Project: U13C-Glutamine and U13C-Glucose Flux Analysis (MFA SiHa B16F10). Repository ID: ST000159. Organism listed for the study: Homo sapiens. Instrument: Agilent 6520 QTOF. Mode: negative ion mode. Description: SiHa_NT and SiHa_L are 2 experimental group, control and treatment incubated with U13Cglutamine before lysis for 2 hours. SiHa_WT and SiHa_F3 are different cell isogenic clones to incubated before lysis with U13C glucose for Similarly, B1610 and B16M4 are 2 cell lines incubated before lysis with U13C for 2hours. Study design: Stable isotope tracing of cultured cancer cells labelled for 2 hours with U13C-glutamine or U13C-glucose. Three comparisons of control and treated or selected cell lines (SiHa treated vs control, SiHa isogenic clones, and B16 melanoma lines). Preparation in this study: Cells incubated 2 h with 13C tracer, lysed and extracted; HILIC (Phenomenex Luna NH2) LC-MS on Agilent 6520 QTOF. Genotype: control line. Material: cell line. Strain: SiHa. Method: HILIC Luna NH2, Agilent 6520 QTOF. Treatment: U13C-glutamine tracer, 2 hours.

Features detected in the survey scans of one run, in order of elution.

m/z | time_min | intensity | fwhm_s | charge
208.069 | 10.47 | 1.7e3 | 68 | -
192.020 | 10.47 | 1.1e3 | 27 | -
289.063 | 10.49 | 1.4e3 | 51 | -
442.141 | 10.49 | 1.2e3 | 15 | -
74.025 | 10.50 | 2.2e3 | 18 | -
248.043 | 10.50 | 9.8e2 | 14 | -
272.114 | 10.52 | 2.0e3 | 16 | -
140.012 | 10.52 | 1.6e3 | 32 | -
843.595 | 10.52 | 1.3e3 | 75 | -
98.025 | 10.52 | 1.1e3 | 9 | -
320.012 | 10.52 | 1.1e3 | 15 | -
116.035 | 10.54 | 2.7e3 | 17 | -
236.036 | 10.54 | 1.3e3 | 24 | -
120.037 | 10.55 | 1.3e3 | 22 | -
441.132 | 10.57 | 3.0e3 | 158 | -
143.107 | 10.57 | 1.1e3 | 38 | -
216.051 | 10.59 | 9.6e2 | 12 | -
193.054 | 10.60 | 2.6e3 | 85 | -
174.059 | 10.60 | 1.3e3 | 39 | -
222.103 | 10.62 | 1.0e3 | 10 | -
261.056 | 10.65 | 1.1e3 | 67 | -
816.576 | 10.67 | 1.8e3 | 86 | -
233.046 | 10.70 | 1.3e3 | 20 | -
442.137 | 10.70 | 1.3e3 | 13 | -
347.091 | 10.70 | 1.2e3 | 22 | -
326.033 | 10.72 | 1.0e3 | 5 | -
275.106 | 10.74 | 1.6e3 | 78 | -
120.038 | 10.74 | 1.1e3 | 6 | -
768.552 | 10.74 | 1.0e3 | 51 | -
329.092 | 10.75 | 9.6e2 | 12 | -
304.061 | 10.77 | 1.4e3 | 42 | -
187.072 | 10.77 | 1.2e3 | 17 | -
465.171 | 10.77 | 1.2e3 | 5 | -
844.597 | 10.77 | 9.3e2 | 8 | -
258.922 | 10.79 | 1.3e3 | 75 | -
196.071 | 10.79 | 1.0e3 | 20 | -
325.025 | 10.80 | 1.7e3 | 10 | -
192.069 | 10.80 | 1.2e3 | 70 | -
465.165 | 10.84 | 1.1e3 | 18 | 1
248.045 | 10.90 | 9.6e2 | 7 | -
210.926 | 10.92 | 1.7e3 | 21 | -
285.046 | 10.94 | 9.9e2 | 30 | -
239.003 | 10.95 | 1.3e3 | 23 | -
291.097 | 10.95 | 9.3e2 | 4 | -
146.043 | 10.97 | 1.9e3 | 9 | -
329.093 | 10.99 | 1.5e3 | 5 | -
326.030 | 10.99 | 1.4e3 | 12 | -
211.074 | 10.99 | 1.3e3 | 53 | -
174.061 | 10.99 | 1.2e3 | 18 | -
173.957 | 11.02 | 2.6e3 | 91 | -
804.605 | 11.02 | 9.9e2 | 30 | -
210.929 | 11.04 | 1.8e3 | 8 | -
289.061 | 11.04 | 1.3e3 | 26 | -
336.899 | 11.04 | 1.3e3 | 42 | -
208.934 | 11.05 | 3.0e3 | 55 | -
292.891 | 11.07 | 1.6e3 | 49 | -
392.291 | 11.07 | 1.0e3 | 43 | -
286.911 | 11.10 | 2.4e3 | 33 | -
389.120 | 11.10 | 1.2e3 | 24 | -
288.909 | 11.10 | 1.1e3 | 42 | -
174.059 | 11.12 | 1.2e3 | 29 | -
288.067 | 11.12 | 1.1e3 | 31 | -
334.139 | 11.12 | 1.1e3 | 42 | -
345.091 | 11.14 | 1.9e3 | 45 | -
155.946 | 11.14 | 1.5e3 | 105 | -
325.026 | 11.15 | 2.3e3 | 37 | -
215.034 | 11.15 | 1.6e3 | 12 | -
249.036 | 11.17 | 2.9e3 | 32 | -
248.046 | 11.17 | 1.3e3 | 8 | -
233.925 | 11.17 | 1.1e3 | 37 | -
1041.042 | 11.17 | 9.9e2 | 27 | -
347.092 | 11.17 | 9.6e2 | 14 | -
361.188 | 11.17 | 9.3e2 | 44 | -
286.912 | 11.19 | 1.9e3 | 12 | -
304.062 | 11.19 | 1.6e3 | 37 | -
186.972 | 11.19 | 9.8e2 | 15 | -
174.956 | 11.20 | 2.6e3 | 147 | -
388.135 | 11.20 | 9.8e2 | 42 | -
235.182 | 11.20 | 9.7e2 | 27 | -
275.106 | 11.22 | 1.4e3 | 20 | -
253.019 | 11.25 | 1.4e3 | 103 | -
289.067 | 11.27 | 1.5e3 | 22 | -
171.139 | 11.27 | 1.1e3 | 16 | -
465.169 | 11.27 | 9.6e2 | 7 | -
208.069 | 11.29 | 1.4e3 | 25 | -
331.105 | 11.29 | 1.0e3 | 22 | -
192.069 | 11.34 | 1.3e3 | 79 | -
227.199 | 11.34 | 1.1e3 | 12 | -
156.951 | 11.35 | 2.0e3 | 18 | -
165.040 | 11.35 | 1.6e3 | 20 | -
259.112 | 11.37 | 1.2e3 | 27 | -
285.046 | 11.40 | 1.0e3 | 24 | -
120.037 | 11.42 | 1.2e3 | 64 | -
155.061 | 11.44 | 9.7e2 | 12 | -
331.268 | 11.45 | 1.4e3 | 105 | -
215.032 | 11.45 | 1.4e3 | 8 | -
233.045 | 11.49 | 1.6e3 | 23 | -
442.138 | 11.49 | 9.3e2 | 41 | -
325.026 | 11.50 | 1.1e3 | 27 | -
255.021 | 11.50 | 1.0e3 | 30 | -
204.914 | 11.52 | 1.1e3 | 25 | -
336.902 | 11.54 | 1.1e3 | 5 | -
181.004 | 11.55 | 1.1e3 | 10 | -
146.030 | 11.59 | 1.8e3 | 38 | -
334.133 | 11.59 | 1.5e3 | 14 | -
223.021 | 11.59 | 1.2e3 | 10 | -
165.040 | 11.60 | 1.4e3 | 15 | -
286.907 | 11.60 | 1.4e3 | 45 | -
246.047 | 11.60 | 1.3e3 | 14 | -
164.971 | 11.60 | 1.1e3 | 6 | -
233.047 | 11.62 | 1.5e3 | 24 | -
230.922 | 11.62 | 1.1e3 | 24 | -
180.946 | 11.62 | 1.0e3 | 6 | -
174.058 | 11.64 | 1.3e3 | 26 | -
216.921 | 11.64 | 1.1e3 | 32 | -
443.133 | 11.65 | 1.2e3 | 49 | -
249.033 | 11.67 | 1.4e3 | 26 | -
405.156 | 11.69 | 3.1e3 | 238 | -
291.097 | 11.69 | 1.0e3 | 9 | -
254.907 | 11.70 | 1.3e3 | 67 | -
183.006 | 11.70 | 1.0e3 | 12 | -
345.085 | 11.72 | 9.9e2 | 10 | -
180.953 | 11.74 | 1.1e3 | 19 | -
334.129 | 11.75 | 1.5e3 | 35 | -
208.071 | 11.75 | 1.2e3 | 19 | -
336.906 | 11.77 | 1.6e3 | 31 | -
152.937 | 11.77 | 1.1e3 | 49 | -
94.981 | 11.79 | 2.2e3 | 111 | -
327.040 | 11.79 | 1.0e3 | 22 | -
215.032 | 11.82 | 1.9e3 | 28 | -
165.040 | 11.82 | 1.4e3 | 20 | -
230.924 | 11.82 | 1.1e3 | 18 | -
178.983 | 11.84 | 1.1e3 | 14 | -
143.023 | 11.85 | 1.1e3 | 13 | -
400.868 | 11.87 | 1.5e3 | 23 | -
358.934 | 11.89 | 2.4e3 | 14 | -
289.068 | 11.89 | 1.5e3 | 19 | -
177.984 | 11.90 | 1.8e3 | 100 | -
275.106 | 11.90 | 1.2e3 | 54 | -
418.915 | 11.90 | 1.2e3 | 17 | -
354.859 | 11.92 | 9.3e2 | 37 | -
340.990 | 11.94 | 2.0e3 | 51 | -
358.937 | 11.97 | 2.3e3 | 9 | -
334.135 | 11.97 | 9.3e2 | 17 | -
257.046 | 11.99 | 2.1e3 | 100 | -
492.989 | 11.99 | 1.6e3 | 28 | -
227.201 | 11.99 | 1.3e3 | 56 | -
304.936 | 11.99 | 9.6e2 | 27 | -
406.159 | 12.00 | 1.2e3 | 68 | -
362.969 | 12.02 | 1.3e3 | 20 | -
263.011 | 12.04 | 3.2e3 | 61 | -
358.889 | 12.04 | 1.6e3 | 12 | -
127.001 | 12.04 | 1.2e3 | 47 | -
465.163 | 12.04 | 1.1e3 | 54 | -
225.098 | 12.04 | 9.6e2 | 30 | -
358.944 | 12.05 | 2.4e3 | 12 | -
427.012 | 12.05 | 1.7e3 | 43 | -
302.948 | 12.05 | 1.4e3 | 47 | -
201.025 | 12.05 | 9.4e2 | 60 | -
339.042 | 12.05 | 9.3e2 | 35 | -
238.957 | 12.07 | 1.5e3 | 87 | -
336.959 | 12.07 | 1.4e3 | 35 | -
99.007 | 12.07 | 1.4e3 | 45 | -
450.977 | 12.09 | 1.7e3 | 37 | -
283.263 | 12.10 | 1.7e3 | 81 | 1
336.907 | 12.10 | 1.6e3 | 84 | -
418.910 | 12.10 | 1.2e3 | 18 | -
310.932 | 12.14 | 1.9e3 | 24 | -
469.027 | 12.14 | 9.9e2 | 41 | -
516.950 | 12.14 | 9.6e2 | 38 | -
380.925 | 12.14 | 9.5e2 | 10 | -
392.936 | 12.15 | 1.1e3 | 53 | -
247.034 | 12.17 | 2.6e3 | 13 | -
289.066 | 12.17 | 1.3e3 | 5 | -
599.232 | 12.17 | 9.3e2 | 56 | -
258.985 | 12.19 | 2.6e3 | 90 | -
235.181 | 12.19 | 1.3e3 | 58 | -
292.891 | 12.20 | 1.1e3 | 39 | -
249.036 | 12.20 | 1.1e3 | 14 | -
304.932 | 12.20 | 1.0e3 | 25 | -
289.069 | 12.22 | 1.4e3 | 15 | -
208.071 | 12.22 | 1.2e3 | 27 | -
443.130 | 12.22 | 1.0e3 | 56 | -
164.974 | 12.24 | 1.9e3 | 39 | -
362.969 | 12.24 | 1.3e3 | 14 | -
233.050 | 12.24 | 9.7e2 | 16 | -
258.923 | 12.24 | 9.6e2 | 23 | -
352.944 | 12.25 | 3.0e3 | 60 | -
427.016 | 12.25 | 1.5e3 | 8 | -
255.107 | 12.25 | 9.8e2 | 8 | -
262.942 | 12.25 | 9.7e2 | 25 | -
434.947 | 12.27 | 1.7e3 | 50 | -
286.906 | 12.27 | 1.1e3 | 19 | -
164.969 | 12.32 | 1.5e3 | 6 | -
492.989 | 12.32 | 1.3e3 | 11 | -
422.990 | 12.34 | 1.0e3 | 5 | -
280.968 | 12.35 | 2.5e3 | 70 | -
183.005 | 12.35 | 9.9e2 | 65 | -
358.943 | 12.37 | 2.2e3 | 9 | -
310.929 | 12.39 | 2.0e3 | 20 | -
434.856 | 12.40 | 1.3e3 | 61 | -
146.029 | 12.40 | 9.6e2 | 13 | -
130.087 | 12.42 | 9.9e2 | 26 | -
336.958 | 12.44 | 1.3e3 | 40 | -
376.904 | 12.44 | 1.2e3 | 67 | -
304.928 | 12.44 | 1.1e3 | 23 | -
308.099 | 12.45 | 1.2e3 | 12 | -
234.926 | 12.45 | 9.4e2 | 32 | -
247.039 | 12.47 | 2.2e3 | 13 | -
178.981 | 12.50 | 1.3e3 | 42 | -
227.200 | 12.52 | 9.6e2 | 5 | -
195.082 | 12.54 | 2.0e3 | 27 | -
358.943 | 12.54 | 1.7e3 | 28 | -
246.899 | 12.55 | 9.7e2 | 64 | -
286.906 | 12.59 | 1.2e3 | 8 | -
304.931 | 12.60 | 1.0e3 | 21 | -
287.049 | 12.62 | 1.5e3 | 24 | -
230.927 | 12.65 | 1.4e3 | 53 | -
255.106 | 12.67 | 1.9e3 | 40 | -
286.902 | 12.69 | 1.5e3 | 23 | -
400.867 | 12.70 | 2.5e3 | 68 | -
406.157 | 12.70 | 1.1e3 | 15 | -
164.972 | 12.72 | 1.8e3 | 32 | -
287.052 | 12.72 | 1.3e3 | 14 | -
249.032 | 12.72 | 1.1e3 | 5 | -
314.931 | 12.72 | 1.0e3 | 24 | -
247.038 | 12.75 | 2.5e3 | 20 | -
352.860 | 12.75 | 1.4e3 | 65 | -
302.947 | 12.75 | 9.4e2 | 14 | -
334.895 | 12.77 | 3.2e3 | 71 | -
131.083 | 12.77 | 1.8e3 | 56 | -
233.048 | 12.77 | 1.4e3 | 28 | -
358.934 | 12.80 | 1.2e3 | 13 | -
216.921 | 12.80 | 1.1e3 | 11 | -
275.107 | 12.80 | 1.0e3 | 21 | -
285.046 | 12.80 | 9.9e2 | 38 | -
178.058 | 12.82 | 1.2e3 | 42 | -
254.908 | 12.82 | 1.1e3 | 11 | -
406.159 | 12.84 | 1.2e3 | 31 | -
176.929 | 12.89 | 2.1e3 | 84 | -
216.923 | 12.89 | 1.2e3 | 15 | -
286.908 | 12.89 | 1.1e3 | 15 | -
180.952 | 12.92 | 1.3e3 | 53 | -
263.006 | 12.95 | 1.3e3 | 28 | -
253.022 | 12.95 | 1.1e3 | 19 | -
202.053 | 12.95 | 9.9e2 | 50 | -
291.100 | 12.95 | 9.8e2 | 44 | -
247.042 | 12.97 | 2.1e3 | 13 | -
352.939 | 12.97 | 1.2e3 | 13 | -
261.124 | 12.97 | 9.5e2 | 27 | -
173.957 | 12.99 | 2.3e3 | 114 | -
350.869 | 12.99 | 1.1e3 | 62 | -
158.950 | 13.02 | 1.2e3 | 53 | -
267.071 | 13.02 | 1.2e3 | 16 | -
130.088 | 13.02 | 9.3e2 | 52 | -
174.059 | 13.05 | 1.5e3 | 88 | -
227.201 | 13.07 | 1.0e3 | 37 | -
198.912 | 13.09 | 1.0e3 | 12 | -
98.952 | 13.10 | 2.6e3 | 82 | -
222.929 | 13.10 | 1.4e3 | 113 | -
249.036 | 13.10 | 1.2e3 | 10 | -
244.906 | 13.10 | 1.1e3 | 47 | -
280.970 | 13.10 | 1.1e3 | 10 | -
253.020 | 13.12 | 1.1e3 | 12 | -
216.921 | 13.12 | 1.1e3 | 24 | -
443.135 | 13.12 | 9.7e2 | 25 | -
285.098 | 13.15 | 1.7e3 | 11 | -
305.027 | 13.15 | 1.0e3 | 10 | -
255.020 | 13.15 | 9.9e2 | 21 | -
180.950 | 13.17 | 1.1e3 | 25 | -
1041.041 | 13.17 | 9.4e2 | 90 | -
178.982 | 13.17 | 9.3e2 | 23 | -
204.914 | 13.19 | 1.7e3 | 50 | -
174.956 | 13.22 | 2.1e3 | 30 | -
254.907 | 13.22 | 1.3e3 | 24 | -
352.863 | 13.22 | 1.2e3 | 26 | -
124.963 | 13.22 | 9.8e2 | 41 | -
314.926 | 13.24 | 1.1e3 | 20 | -
258.982 | 13.24 | 1.0e3 | 16 | -
289.070 | 13.25 | 1.2e3 | 11 | -
134.973 | 13.27 | 2.4e3 | 69 | -
192.070 | 13.27 | 1.4e3 | 80 | -
331.267 | 13.27 | 1.3e3 | 121 | -
162.960 | 13.27 | 1.2e3 | 63 | -
275.105 | 13.29 | 1.1e3 | 12 | -
247.044 | 13.30 | 2.4e3 | 23 | -
258.924 | 13.30 | 1.1e3 | 27 | -
138.943 | 13.32 | 2.5e3 | 63 | -
286.908 | 13.34 | 9.8e2 | 18 | -
230.926 | 13.35 | 1.5e3 | 30 | -
201.025 | 13.35 | 1.2e3 | 51 | -
257.046 | 13.35 | 1.1e3 | 15 | -
164.971 | 13.37 | 1.5e3 | 6 | -
310.886 | 13.37 | 1.2e3 | 10 | -
416.267 | 13.37 | 9.9e2 | 70 | -
285.100 | 13.39 | 1.8e3 | 42 | -
155.947 | 13.39 | 1.6e3 | 71 | -
253.022 | 13.39 | 1.4e3 | 15 | -
283.265 | 13.39 | 1.4e3 | 33 | -
433.290 | 13.40 | 1.0e3 | 37 | -
406.157 | 13.40 | 9.7e2 | 13 | -
247.047 | 13.42 | 2.4e3 | 19 | -
233.047 | 13.42 | 1.9e3 | 39 | -
208.069 | 13.42 | 1.2e3 | 26 | -
355.041 | 13.44 | 1.0e3 | 20 | -
176.928 | 13.47 | 1.4e3 | 5 | -
263.993 | 13.49 | 1.4e3 | 13 | -
299.967 | 13.49 | 1.1e3 | 6 | -
275.997 | 13.49 | 1.0e3 | 14 | -
365.939 | 13.49 | 9.4e2 | 11 | -
194.005 | 13.52 | 3.2e3 | 8 | -
259.979 | 13.52 | 2.7e3 | 13 | 1
155.012 | 13.52 | 1.6e3 | 6 | -
299.970 | 13.52 | 9.6e2 | 10 | -
240.029 | 13.54 | 1.0e3 | 14 | -
198.019 | 13.55 | 1.7e3 | 11 | -
236.018 | 13.55 | 1.7e3 | 16 | -
169.985 | 13.55 | 1.1e3 | 10 | -
311.040 | 13.55 | 1.1e3 | 16 | -
271.981 | 13.55 | 9.9e2 | 9 | -
157.023 | 13.57 | 2.5e3 | 17 | -
279.010 | 13.57 | 1.2e3 | 10 | -
273.996 | 13.57 | 1.2e3 | 9 | -
156.020 | 13.59 | 2.5e3 | 20 | -
339.043 | 13.59 | 1.5e3 | 8 | -
279.007 | 13.59 | 1.4e3 | 11 | -
490.048 | 13.59 | 9.3e2 | 8 | -
335.029 | 13.60 | 3.1e3 | 15 | -
331.015 | 13.62 | 2.5e3 | 12 | -
446.084 | 13.62 | 2.0e3 | 12 | -
294.077 | 13.62 | 1.9e3 | 15 | -
271.102 | 13.62 | 1.3e3 | 15 | -
504.069 | 13.62 | 1.2e3 | 9 | -
352.054 | 13.62 | 1.2e3 | 12 | -
118.033 | 13.64 | 2.1e3 | 20 | -
155.016 | 13.64 | 2.0e3 | 10 | -
250.031 | 13.64 | 1.2e3 | 28 | -
71.016 | 13.65 | 2.1e3 | 21 | -
91.053 | 13.65 | 1.8e3 | 19 | -
214.033 | 13.65 | 1.4e3 | 10 | -
460.098 | 13.65 | 1.2e3 | 12 | -
312.047 | 13.65 | 1.1e3 | 13 | -
505.068 | 13.65 | 1.1e3 | 14 | -
74.025 | 13.65 | 1.1e3 | 21 | -
326.062 | 13.67 | 3.0e3 | 18 | -
114.022 | 13.67 | 2.7e3 | 18 | -
348.042 | 13.67 | 1.8e3 | 18 | -
509.080 | 13.67 | 1.3e3 | 14 | -
218.047 | 13.67 | 9.6e2 | 18 | -
349.045 | 13.69 | 2.2e3 | 18 | -
117.015 | 13.69 | 1.2e3 | 7 | -
456.085 | 13.69 | 9.4e2 | 12 | -
354.061 | 13.70 | 2.5e3 | 17 | -
330.070 | 13.70 | 2.0e3 | 18 | -
461.103 | 13.70 | 1.1e3 | 14 | -
279.014 | 13.70 | 1.1e3 | 6 | -
500.051 | 13.70 | 9.7e2 | 11 | -
88.043 | 13.72 | 2.8e3 | 21 | -
524.096 | 13.72 | 1.3e3 | 16 | -
329.066 | 13.72 | 1.2e3 | 18 | -
324.056 | 13.74 | 1.4e3 | 16 | -
309.091 | 13.75 | 3.0e3 | 16 | -
497.100 | 13.75 | 1.5e3 | 16 | -
184.004 | 13.75 | 1.1e3 | 13 | -
519.083 | 13.77 | 2.0e3 | 10 | -
106.071 | 13.77 | 1.9e3 | 20 | -
523.094 | 13.77 | 1.0e3 | 18 | -
336.074 | 13.79 | 2.0e3 | 12 | -
344.077 | 13.79 | 1.4e3 | 4 | -
150.936 | 13.79 | 1.0e3 | 12 | -
228.048 | 13.80 | 1.5e3 | 14 | -
331.056 | 13.80 | 1.4e3 | 5 | -
353.040 | 13.80 | 1.3e3 | 16 | -
365.063 | 13.80 | 1.3e3 | 16 | -
360.051 | 13.80 | 1.2e3 | 16 | -
170.034 | 13.82 | 1.8e3 | 25 | -
380.036 | 13.82 | 1.4e3 | 22 | -
367.073 | 13.84 | 2.2e3 | 18 | 1
152.064 | 13.84 | 2.0e3 | 23 | -
228.052 | 13.84 | 1.5e3 | 18 | -
255.048 | 13.84 | 1.4e3 | 11 | -
153.068 | 13.85 | 2.4e3 | 23 | -
233.066 | 13.85 | 2.0e3 | 15 | -
362.056 | 13.85 | 1.8e3 | 17 | -
538.111 | 13.87 | 2.3e3 | 17 | -
341.085 | 13.87 | 2.2e3 | 18 | -
102.058 | 13.87 | 2.1e3 | 22 | -
363.066 | 13.87 | 1.4e3 | 21 | -
120.039 | 13.87 | 1.0e3 | 12 | -
336.072 | 13.89 | 2.4e3 | 13 | -
129.038 | 13.89 | 2.3e3 | 26 | -
533.096 | 13.89 | 1.8e3 | 16 | -
130.043 | 13.89 | 1.5e3 | 25 | -
172.042 | 13.89 | 1.3e3 | 22 | -
385.052 | 13.89 | 1.0e3 | 17 | -
285.098 | 13.90 | 1.2e3 | 31 | -
536.104 | 13.90 | 9.7e2 | 8 | -
169.032 | 13.92 | 2.3e3 | 28 | -
358.054 | 13.92 | 2.0e3 | 18 | -
152.060 | 13.92 | 1.3e3 | 13 | -
